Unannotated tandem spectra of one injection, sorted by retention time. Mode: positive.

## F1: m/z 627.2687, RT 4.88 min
[139.076|12 171.140|12 190.116|10 199.135|15 213.040|17 213.111|17 215.133|21 227.129|41 231.054|20 245.070|21 263.079|12 264.087|12 269.070|13 283.161|10 287.151|10 437.207|11 439.151|16 453.192|12 457.168|18 611.303|15 611.345|13 612.360|10 619.355|10 624.036|54 624.369|20 625.038|11 625.333|53 627.268|100]

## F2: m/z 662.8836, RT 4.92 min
[133.088|17 143.107|19 155.102|18 157.087|16 167.069|18 189.110|18 215.130|32 227.125|45 265.142|18 397.227|22 399.233|17 415.233|32 435.238|19 471.265|22 575.848|16 578.247|17 587.316|20 599.348|19 606.342|17 607.362|25 623.343|16 624.366|26 641.350|17 659.330|27 659.386|47 660.390|32 661.339|43 661.382|100]

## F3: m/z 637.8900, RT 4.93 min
[133.089|12 193.088|13 193.124|14 209.124|12 213.118|15 215.125|31 227.129|15 233.067|13 251.125|12 277.102|15 283.200|11 319.184|21 321.244|12 327.177|12 377.223|16 397.224|11 399.239|16 487.283|12 527.221|12 541.305|17 561.832|11 601.354|13 634.273|15 634.345|20 634.869|20 635.374|100 635.878|32 636.379|20]

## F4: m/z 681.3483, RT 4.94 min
[89.058|23 133.086|22 163.115|17 167.107|11 173.096|10 177.112|18 189.107|14 191.099|13 199.136|13 215.124|40 227.129|16 263.077|10 297.228|11 321.248|11 323.261|15 493.248|10 494.248|11 646.353|12 651.364|11 662.317|10 675.876|12 678.339|21 678.398|36 678.895|11 679.230|10 679.349|34 679.398|54 681.345|100]

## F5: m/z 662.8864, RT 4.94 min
[125.095|45 143.108|53 163.113|25 171.101|31 189.109|36 209.116|23 215.131|33 227.128|100 265.148|32 335.231|22 397.222|37 398.230|21 415.229|35 435.233|20 436.247|22 453.246|68 454.249|21 471.256|38 563.319|20 605.336|38 606.319|21 623.343|27 624.337|29 625.357|30 659.391|64 660.367|53 661.385|64 662.884|67]

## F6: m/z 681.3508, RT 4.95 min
[81.068|6 89.059|7 133.082|7 137.101|6 161.096|7 177.091|6 199.140|9 215.128|7 247.114|6 296.165|6 323.258|14 379.168|6 437.209|7 493.229|6 508.291|6 518.270|6 622.337|6 622.833|6 655.388|7 664.387|7 665.856|6 677.844|7 677.918|7 678.381|20 679.334|17 679.398|40 679.464|7 681.346|100]

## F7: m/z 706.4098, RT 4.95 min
[81.069|20 89.060|15 125.094|17 143.104|18 151.110|10 191.104|12 199.130|17 215.127|45 231.133|13 239.154|13 277.213|10 321.253|11 521.294|10 528.923|10 561.350|10 661.874|11 667.370|10 668.447|11 685.900|11 694.382|12 694.438|12 700.378|13 703.375|26 703.420|40 703.928|32 704.424|33 704.889|13 706.410|100]

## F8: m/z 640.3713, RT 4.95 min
[89.065|15 93.071|15 125.058|19 133.087|15 153.084|12 200.138|19 215.128|17 277.218|18 281.140|13 281.178|14 312.238|12 321.237|17 323.168|16 327.183|18 339.249|19 389.214|14 421.214|19 477.275|12 494.233|16 611.377|15 621.340|14 629.352|15 637.351|32 637.870|17 638.324|18 638.397|17 638.853|24 640.363|100]

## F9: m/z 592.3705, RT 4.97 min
[125.094|35 133.083|29 171.099|45 172.107|29 189.109|39 211.129|24 215.125|33 227.126|86 245.143|36 323.178|21 369.228|51 383.217|24 387.242|100 397.227|41 409.218|59 415.228|49 417.244|18 539.325|31 555.318|28 557.335|81 558.331|32 571.309|18 575.350|33 589.338|49 589.376|36 590.321|43 590.341|45 590.838|24]

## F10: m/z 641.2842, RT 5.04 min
[125.095|12 147.067|7 177.110|10 213.108|10 215.125|15 225.112|9 227.060|20 227.128|37 228.130|9 245.064|16 245.137|10 263.081|10 301.098|11 335.217|17 415.172|12 453.178|32 454.183|23 455.229|18 470.249|7 471.193|8 472.188|13 607.313|11 625.323|11 638.318|7 638.348|10 638.861|8 639.331|47 641.290|100]

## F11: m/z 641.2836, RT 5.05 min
[171.102|8 201.119|6 209.102|5 213.117|10 227.063|12 227.127|47 233.150|6 239.170|6 245.069|19 263.073|11 301.095|8 325.191|6 329.048|6 335.219|9 374.197|6 383.213|5 397.149|6 401.222|8 415.165|8 453.182|26 454.181|15 455.223|10 469.241|9 471.190|24 638.351|18 638.423|8 639.345|26 641.287|100]

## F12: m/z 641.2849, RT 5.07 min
[133.091|8 149.093|8 155.108|7 163.113|6 213.114|6 215.128|6 223.061|5 227.059|13 227.127|45 245.072|25 251.084|6 263.079|19 319.112|9 331.203|7 335.216|8 415.166|8 453.179|26 454.180|15 455.225|10 471.200|10 607.311|8 608.304|6 623.336|7 638.060|6 638.345|12 638.412|7 639.340|18 641.285|100]

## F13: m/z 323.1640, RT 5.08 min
[79.056|18 95.086|8 111.116|12 112.080|9 125.094|8 133.063|25 145.091|8 151.075|27 155.072|9 155.109|13 161.061|25 173.085|10 176.083|49 177.092|27 185.094|12 223.157|8 227.061|20 227.103|8 243.103|14 243.141|14 245.078|26 263.084|20 270.119|11 277.191|9 321.173|9 321.205|24 321.651|9 323.161|100]

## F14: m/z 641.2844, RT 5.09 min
[97.100|8 125.099|8 177.106|7 189.113|10 199.131|12 207.049|8 211.128|8 213.118|11 227.124|53 245.068|13 263.078|8 272.144|8 289.178|7 397.216|8 415.158|8 453.172|15 454.181|22 467.189|7 471.193|10 472.198|9 621.329|8 632.901|8 638.274|7 638.360|11 638.421|9 639.336|20 639.376|32 641.286|100]

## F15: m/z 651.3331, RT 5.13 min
[97.103|8 123.035|7 133.087|11 134.098|6 172.117|6 184.070|15 199.127|12 221.112|7 243.157|6 323.259|16 331.181|7 335.221|20 336.232|7 337.239|7 399.254|6 441.248|7 467.220|7 475.275|7 491.205|6 507.335|7 546.331|6 601.381|6 647.870|6 648.385|19 648.858|13 649.299|9 649.353|46 651.338|100]

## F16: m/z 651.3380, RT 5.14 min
[81.067|10 87.043|10 133.102|10 151.113|9 184.074|10 189.047|8 199.137|10 215.129|21 217.117|7 227.125|10 239.132|9 269.171|9 309.204|10 335.222|25 336.213|8 337.243|16 409.217|17 433.253|7 435.271|8 577.180|7 608.324|7 634.390|7 647.864|14 648.320|11 648.374|15 649.345|36 649.439|10 651.330|100]

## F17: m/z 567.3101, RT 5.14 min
[107.088|8 109.102|8 125.094|8 133.086|8 177.115|17 185.136|10 199.123|9 219.054|7 227.127|7 229.081|8 229.139|8 239.164|15 241.057|7 263.081|12 263.227|7 275.093|7 275.218|9 277.212|12 407.207|7 411.239|9 421.250|9 475.250|8 484.839|7 564.345|19 564.392|13 565.281|17 565.331|28 567.316|100]

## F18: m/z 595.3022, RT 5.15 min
[127.114|10 133.085|17 137.061|10 153.129|10 157.082|11 199.130|13 210.121|10 227.123|12 228.127|11 229.146|11 239.158|9 269.129|14 303.148|9 321.173|10 335.213|11 369.193|10 369.226|13 407.238|10 421.190|10 423.215|12 570.354|10 575.386|10 591.835|12 592.330|27 592.363|17 592.841|17 593.336|57 595.308|100]

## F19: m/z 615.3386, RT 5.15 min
[89.056|27 111.077|14 125.093|16 133.085|27 137.094|15 143.106|16 153.088|16 155.105|16 163.111|15 199.131|25 213.119|15 227.126|27 239.125|20 425.184|16 427.234|23 439.216|16 451.227|21 576.308|15 579.314|23 581.335|20 583.355|18 595.345|18 597.335|22 598.339|29 611.853|15 612.356|100 612.857|76 613.361|78]

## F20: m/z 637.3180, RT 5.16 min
[77.048|8 89.058|18 101.059|10 109.102|10 133.088|19 177.114|15 183.116|9 199.121|11 227.132|10 229.146|11 239.170|10 278.095|10 331.172|11 333.199|9 335.213|10 355.225|8 394.220|8 428.237|8 449.210|9 497.783|11 509.281|10 616.375|9 623.317|9 634.372|98 634.869|53 635.322|40 635.372|100 637.323|82]

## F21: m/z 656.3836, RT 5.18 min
[89.060|13 121.103|13 125.097|22 171.096|14 189.111|20 197.131|13 199.126|19 207.137|15 215.130|36 227.127|55 397.215|16 415.230|34 437.243|19 451.229|16 469.235|42 470.246|14 621.309|24 622.359|17 623.344|14 639.341|18 653.295|15 653.354|50 653.886|16 654.292|27 654.353|42 654.388|49 654.869|31 656.382|100]

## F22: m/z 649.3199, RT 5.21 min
[87.043|10 121.101|8 131.090|8 191.104|11 199.129|17 213.117|8 217.141|11 224.138|8 228.108|11 249.106|14 303.233|8 315.157|8 322.116|9 333.194|9 335.217|12 363.259|8 373.264|9 398.210|8 475.282|8 497.342|8 624.355|8 645.419|9 645.903|8 646.365|21 646.410|24 646.844|13 647.385|42 649.319|100]

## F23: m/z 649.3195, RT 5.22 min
[89.058|6 123.080|6 133.086|6 189.093|6 189.110|6 199.129|6 201.036|7 215.126|19 227.124|7 229.100|8 249.117|7 290.147|6 293.139|7 293.208|8 321.246|7 335.218|7 337.241|7 461.214|7 593.345|7 611.374|7 629.365|8 641.364|7 646.404|25 646.863|6 647.304|9 647.368|26 647.406|22 649.317|100]

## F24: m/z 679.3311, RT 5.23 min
[89.062|9 95.086|7 107.084|6 109.067|6 109.103|7 125.095|7 167.105|7 177.109|8 184.074|21 197.094|5 205.075|6 211.092|10 215.130|6 227.122|8 281.141|6 287.157|6 335.221|6 379.121|6 437.217|7 491.194|7 495.290|6 675.910|6 676.391|23 676.894|17 677.035|8 677.332|8 677.436|33 679.327|100]

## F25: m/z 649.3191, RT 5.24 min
[124.077|7 125.095|6 139.076|7 163.065|6 183.118|9 191.104|12 205.029|8 227.129|12 275.121|6 295.161|7 305.173|6 323.258|10 329.196|6 336.229|7 359.181|9 461.200|11 462.232|7 463.230|9 480.806|7 531.292|6 611.265|8 613.397|8 646.374|17 646.409|20 646.873|10 647.338|16 647.406|28 649.323|100]

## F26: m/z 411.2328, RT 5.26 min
[83.084|6 99.045|12 105.063|6 109.104|5 117.073|6 121.103|5 128.106|5 133.064|14 140.031|5 145.103|6 171.096|8 175.151|8 185.078|6 214.059|8 219.081|5 219.169|6 226.134|5 236.135|5 252.157|6 265.137|5 270.103|6 341.699|7 344.151|8 365.209|6 393.264|8 405.202|6 409.254|10 411.234|100]

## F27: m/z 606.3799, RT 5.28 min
[89.060|14 107.090|17 124.074|17 142.081|37 154.089|40 172.094|15 191.139|17 227.126|29 289.174|18 323.253|18 333.205|16 379.208|15 403.244|16 408.301|18 415.231|21 421.214|40 425.337|17 426.323|100 427.322|34 428.341|15 435.204|26 444.334|46 467.242|18 557.816|18 585.350|14 600.781|14 603.361|55 604.391|57]

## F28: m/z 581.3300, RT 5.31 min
[83.080|4 123.077|4 133.083|4 137.092|4 159.105|4 171.116|4 175.075|4 181.080|4 189.112|4 197.101|4 207.131|6 227.124|7 235.184|4 277.177|4 325.272|4 399.249|4 409.221|8 421.232|7 423.234|4 558.018|4 560.378|4 561.366|4 567.314|4 577.335|4 578.354|10 579.307|23 579.349|31 581.328|100]

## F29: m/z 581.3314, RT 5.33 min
[125.097|5 133.065|3 157.094|3 171.097|4 173.065|3 189.106|3 195.099|3 211.099|3 227.125|3 229.142|3 239.157|4 269.147|4 323.220|3 371.273|5 382.232|3 393.220|4 410.223|5 413.219|3 421.226|3 456.249|3 561.339|4 563.319|3 564.368|4 569.292|3 578.330|9 579.268|4 579.353|12 581.330|100]

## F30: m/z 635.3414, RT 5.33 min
[89.058|5 189.119|4 199.126|9 209.117|5 211.132|4 215.130|7 249.110|13 317.216|9 319.204|5 341.252|5 343.151|4 369.204|4 447.230|11 475.232|5 476.239|4 477.257|5 561.348|5 586.827|4 607.354|5 615.412|4 632.356|17 632.401|5 632.451|6 632.832|5 632.876|7 633.331|18 633.372|26 635.341|100]

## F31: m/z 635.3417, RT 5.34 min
[111.080|8 133.084|10 177.112|7 185.115|6 191.105|9 193.121|10 199.136|9 215.131|12 233.069|5 249.110|13 251.127|8 326.276|7 377.218|7 409.257|6 411.235|8 425.206|6 447.230|8 475.708|6 598.330|6 616.405|6 624.401|8 631.357|6 631.408|7 632.363|18 632.463|10 632.871|11 633.376|32 635.339|100]

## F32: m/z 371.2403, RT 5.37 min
[95.046|7 125.093|7 127.107|21 133.089|8 139.109|9 142.123|8 143.087|9 156.109|8 171.071|9 171.104|25 189.111|22 199.023|7 245.074|11 246.917|8 247.149|8 265.124|10 271.223|7 294.218|7 295.228|7 301.213|9 313.235|10 333.251|8 349.000|16 351.161|7 352.262|8 357.205|8 369.266|9 371.240|100]

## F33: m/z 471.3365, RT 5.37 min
[83.086|41 122.121|36 123.081|46 135.081|49 143.109|51 145.106|46 148.132|36 159.116|59 161.126|35 175.105|52 211.097|39 237.131|38 245.134|36 251.181|51 289.135|45 290.126|36 304.245|40 312.131|64 395.782|40 405.163|64 426.357|36 435.326|56 451.314|46 453.327|100 454.338|71 468.337|39 468.819|36 469.303|52]

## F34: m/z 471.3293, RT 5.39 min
[109.099|12 121.098|11 135.114|5 137.130|10 145.101|9 147.114|7 183.103|9 217.035|5 229.146|12 241.073|5 272.207|6 277.011|6 296.166|6 305.165|6 307.259|9 313.155|5 328.116|5 352.257|5 397.264|5 405.162|11 435.343|6 448.693|5 450.275|5 450.323|5 453.331|13 469.252|7 469.306|19 471.329|100]

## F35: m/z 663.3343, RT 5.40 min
[89.057|3 121.103|5 125.094|4 133.085|4 145.099|3 161.093|3 181.123|4 184.075|4 199.133|4 227.127|7 233.151|3 249.108|9 251.123|3 307.149|3 337.237|3 421.236|5 437.189|5 475.228|9 476.224|3 487.333|3 517.340|3 545.275|3 643.879|3 660.402|10 660.861|3 661.375|9 661.830|3 663.336|100]

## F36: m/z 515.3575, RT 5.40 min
[101.059|3 104.105|3 121.100|4 125.095|5 133.079|4 137.103|5 198.127|4 227.167|4 235.203|5 272.141|4 279.231|4 293.213|6 297.149|4 307.121|4 357.189|6 358.220|4 373.191|4 377.229|4 385.166|4 392.758|4 417.226|4 441.288|4 448.251|4 499.323|4 512.297|5 512.343|12 513.340|25 515.352|100]

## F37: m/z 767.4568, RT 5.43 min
[133.099|4 184.071|4 215.123|8 251.077|4 259.074|4 277.217|8 321.247|3 437.219|5 481.305|3 579.303|5 579.343|10 580.353|4 731.440|5 742.425|4 747.368|4 749.411|4 762.912|5 763.419|5 763.457|8 763.521|4 763.921|6 764.401|8 764.448|14 764.548|5 764.906|4 765.445|20 765.519|6 767.456|100]

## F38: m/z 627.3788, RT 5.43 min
[125.097|30 147.114|17 171.098|25 173.130|20 175.111|17 177.111|23 215.129|40 227.128|98 228.131|25 277.223|18 325.273|26 349.196|23 370.200|21 397.220|27 415.230|45 437.187|38 437.223|19 439.268|48 591.346|25 609.328|34 610.362|19 611.371|17 623.022|22 624.032|93 624.348|57 625.036|26 625.347|100 627.377|33]

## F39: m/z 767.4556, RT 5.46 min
[125.086|4 133.085|9 184.065|4 199.086|4 227.130|10 267.115|4 277.218|5 303.153|6 353.210|5 354.228|4 385.190|4 391.248|4 437.217|5 455.222|8 579.349|5 580.337|5 599.338|4 677.867|4 730.418|4 731.394|5 758.958|5 763.449|4 763.925|8 764.416|12 764.448|14 764.948|8 765.441|39 767.454|100]

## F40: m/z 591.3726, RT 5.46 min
[95.085|13 125.097|13 127.070|12 171.135|10 197.114|8 215.123|8 227.122|21 228.133|9 275.126|11 281.134|10 305.196|9 317.178|8 349.189|11 400.235|20 401.228|10 401.255|8 410.328|13 411.331|8 415.225|9 505.310|9 570.336|13 571.342|10 588.337|18 588.397|19 588.432|9 588.848|16 589.342|62 591.367|100]

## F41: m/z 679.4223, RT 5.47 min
[89.058|9 139.111|9 175.108|9 184.071|17 185.096|10 189.041|10 215.108|9 215.126|8 245.138|10 291.187|12 297.156|8 319.192|10 324.267|8 365.248|9 369.282|11 381.315|9 504.223|11 505.428|8 521.341|9 661.386|13 663.901|9 675.409|14 676.368|31 676.423|28 676.901|15 677.411|56 677.903|16 679.423|100]

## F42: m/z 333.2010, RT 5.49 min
[105.067|10 135.109|7 145.097|7 151.109|8 187.115|10 216.109|6 221.188|6 227.053|10 230.096|8 232.132|7 236.119|7 258.110|8 275.169|7 285.139|7 291.217|6 295.229|6 297.179|9 297.236|6 301.199|9 314.669|8 315.188|6 316.112|8 316.220|7 322.184|10 331.186|10 331.213|11 331.342|13 333.202|100]

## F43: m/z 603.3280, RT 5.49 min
[125.100|10 163.110|10 171.103|13 189.111|10 199.129|13 227.129|29 251.184|9 253.205|8 319.189|11 323.120|8 371.213|15 397.221|19 410.230|10 413.240|13 415.226|33 416.242|14 427.201|9 516.254|10 565.334|8 583.355|16 585.319|25 585.372|12 586.347|9 592.342|10 599.787|9 600.361|19 600.831|15 601.380|100]

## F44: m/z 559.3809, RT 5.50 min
[99.083|3 111.082|3 122.102|3 133.094|3 139.109|4 155.109|5 167.071|3 199.125|3 217.157|3 221.127|3 227.128|10 243.120|5 308.255|4 323.194|3 330.145|3 359.222|5 369.252|4 387.199|5 415.220|3 429.244|5 505.318|3 539.315|5 549.321|3 556.301|4 556.359|6 557.304|10 557.361|24 559.383|100]

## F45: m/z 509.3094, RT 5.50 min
[111.080|7 121.099|6 125.093|9 139.072|7 150.097|6 155.106|7 173.075|7 173.133|6 233.065|9 233.112|6 243.128|6 312.242|6 319.226|6 325.263|6 329.232|7 341.165|7 377.174|6 377.195|6 393.220|6 409.165|8 435.318|6 453.339|9 481.335|7 491.328|7 492.048|6 506.344|7 507.302|12 509.304|100]

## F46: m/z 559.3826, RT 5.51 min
[100.085|3 121.092|3 133.084|4 135.085|3 141.085|3 167.107|3 189.110|4 202.093|3 203.184|3 227.125|5 244.170|3 275.158|4 296.191|3 299.159|3 301.125|3 308.216|3 318.217|3 383.252|4 387.241|5 429.232|3 507.330|3 523.336|3 539.364|3 540.846|5 541.340|4 557.363|32 557.807|4 559.381|100]

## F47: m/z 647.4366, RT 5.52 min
[87.045|6 89.057|6 97.101|6 127.108|6 183.111|6 189.086|6 199.136|6 201.094|9 201.129|5 211.136|6 215.131|6 260.174|5 317.168|5 337.224|7 365.176|6 376.245|5 379.248|6 403.244|7 416.231|6 612.411|6 634.387|7 643.347|6 644.362|9 644.405|17 645.352|26 645.415|32 645.881|7 647.436|100]

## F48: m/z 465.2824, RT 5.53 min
[81.071|9 93.071|19 105.074|14 133.111|12 147.112|10 187.147|13 199.133|14 199.163|14 241.078|10 275.129|15 319.226|12 323.182|11 325.273|11 331.132|12 346.684|11 362.231|11 364.215|10 370.675|12 387.304|12 431.371|11 433.955|14 445.309|18 451.319|17 462.267|13 462.404|11 463.259|27 463.323|15 465.279|100]

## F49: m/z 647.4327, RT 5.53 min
[89.057|18 165.122|8 171.101|5 181.086|6 185.134|7 189.120|7 215.132|8 229.142|8 233.115|6 235.150|6 239.122|6 243.157|6 259.172|6 282.213|6 303.237|6 331.210|6 333.207|6 402.202|6 529.312|5 587.373|5 626.376|8 629.571|5 644.374|16 644.431|10 645.407|27 645.442|22 645.880|8 647.435|100]

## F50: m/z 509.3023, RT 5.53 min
[83.083|43 97.100|68 121.115|47 123.081|47 129.088|52 135.116|49 141.091|92 161.127|57 171.136|40 173.133|57 192.183|40 193.130|39 195.072|47 225.080|40 291.201|48 319.228|44 321.239|44 325.270|77 326.284|66 345.239|44 475.378|75 493.344|43 498.276|43 506.307|69 506.340|83 507.128|51 507.286|100 507.326|90]

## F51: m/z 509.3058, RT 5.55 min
[95.084|10 109.068|7 109.102|15 111.118|5 113.097|6 139.053|6 149.102|7 161.091|6 173.131|6 175.154|11 176.148|6 177.115|6 207.068|9 239.143|7 291.206|5 294.205|6 327.154|9 339.208|7 365.127|7 399.199|8 426.258|6 495.365|6 499.295|6 506.313|11 507.237|7 507.286|7 507.317|12 509.305|100]
